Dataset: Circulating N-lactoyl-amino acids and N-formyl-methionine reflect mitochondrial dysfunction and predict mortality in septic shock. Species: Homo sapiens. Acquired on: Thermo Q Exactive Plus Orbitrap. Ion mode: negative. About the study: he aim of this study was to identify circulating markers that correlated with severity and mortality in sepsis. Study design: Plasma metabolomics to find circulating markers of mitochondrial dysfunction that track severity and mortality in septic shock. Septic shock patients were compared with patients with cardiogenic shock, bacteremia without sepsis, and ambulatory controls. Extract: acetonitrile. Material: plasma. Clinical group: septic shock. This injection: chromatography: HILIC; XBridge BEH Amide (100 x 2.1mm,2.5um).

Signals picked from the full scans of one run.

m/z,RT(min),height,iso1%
95.980,6.39,3.8e4,-
638.948,6.39,3.6e4,-
114.933,6.41,2.0e5,-
134.919,6.41,1.5e5,-
216.922,6.41,1.3e5,-
144.976,6.41,1.2e5,-
127.948,6.41,9.2e4,-
376.907,6.41,4.8e4,-
580.906,6.41,3.6e4,-
233.078,6.43,9.4e5,8
215.067,6.43,6.5e5,9
255.060,6.43,3.4e5,-
255.048,6.43,1.8e5,-
102.064,6.43,6.7e4,-
411.991,6.43,3.9e4,-
101.981,6.43,3.7e4,-
353.149,6.46,7.1e5,-
185.076,6.46,4.4e5,-
325.114,6.46,2.3e5,-
229.093,6.46,2.2e5,-
416.145,6.46,2.2e5,-
508.218,6.46,1.8e5,-
285.989,6.46,1.5e5,-
118.041,6.46,1.4e5,-
277.042,6.46,1.3e5,-
392.938,6.46,1.1e5,-
352.146,6.46,9.7e4,-
435.152,6.46,9.4e4,-
335.139,6.46,8.2e4,-
171.041,6.46,7.8e4,-
178.072,6.46,7.7e4,-
114.980,6.46,6.1e4,-
556.944,6.46,6.0e4,-
598.955,6.46,5.2e4,-
359.045,6.46,5.1e4,-
391.123,6.46,4.8e4,-
151.026,6.46,4.6e4,-
171.139,6.46,4.3e4,-
172.958,6.48,8.1e5,-
105.038,6.48,2.5e5,-
154.947,6.48,1.2e5,-
220.945,6.48,8.3e4,-
174.955,6.48,5.9e4,-
123.048,6.48,5.5e4,-
302.948,6.48,5.2e4,-
195.906,6.48,5.0e4,-
384.951,6.48,4.3e4,-
368.920,6.48,4.1e4,-
232.925,6.48,3.9e4,-
466.953,6.48,3.8e4,-
450.923,6.48,3.8e4,-
194.906,6.50,3.9e5,-
117.929,6.50,7.1e4,-
116.929,6.52,7.9e5,-
167.021,6.52,5.3e5,-
344.006,6.52,4.9e5,-
274.105,6.52,3.0e5,-
318.020,6.52,8.7e4,-
79.957,6.52,8.5e4,-
99.926,6.52,4.0e4,-
101.061,6.54,9.4e5,-
200.945,6.54,9.3e5,-
236.078,6.54,1.7e5,-
433.002,6.54,1.2e5,23
451.116,6.54,8.9e4,-
202.941,6.54,6.4e4,-
143.071,6.54,4.5e4,-
94.030,6.54,4.4e4,-
262.869,6.54,4.4e4,-
260.966,6.54,4.2e4,-
118.005,6.54,3.7e4,-
79.957,6.56,9.1e5,-
456.808,6.56,7.8e5,-
238.891,6.56,6.3e5,-
88.988,6.56,5.2e5,-
218.905,6.56,4.5e5,-
314.877,6.56,4.1e5,-
411.020,6.56,3.8e5,19
232.883,6.56,2.4e5,-
338.854,6.56,2.3e5,-
632.204,6.56,1.8e5,-
120.938,6.56,1.4e5,-
134.916,6.56,1.2e5,-
180.942,6.56,1.1e5,-
136.953,6.56,1.0e5,-
92.026,6.56,9.5e4,-
530.969,6.56,8.5e4,-
598.739,6.56,7.7e4,-
254.865,6.56,7.1e4,-
394.006,6.56,6.8e4,-
124.040,6.56,6.5e4,-
95.952,6.56,6.4e4,-
180.959,6.56,5.3e4,-
139.976,6.56,4.4e4,-
177.129,6.56,4.3e4,-
102.038,6.56,3.5e4,-
73.030,6.58,5.4e5,-
230.031,6.58,4.1e5,-
358.841,6.58,2.4e5,-
478.790,6.58,1.7e5,-
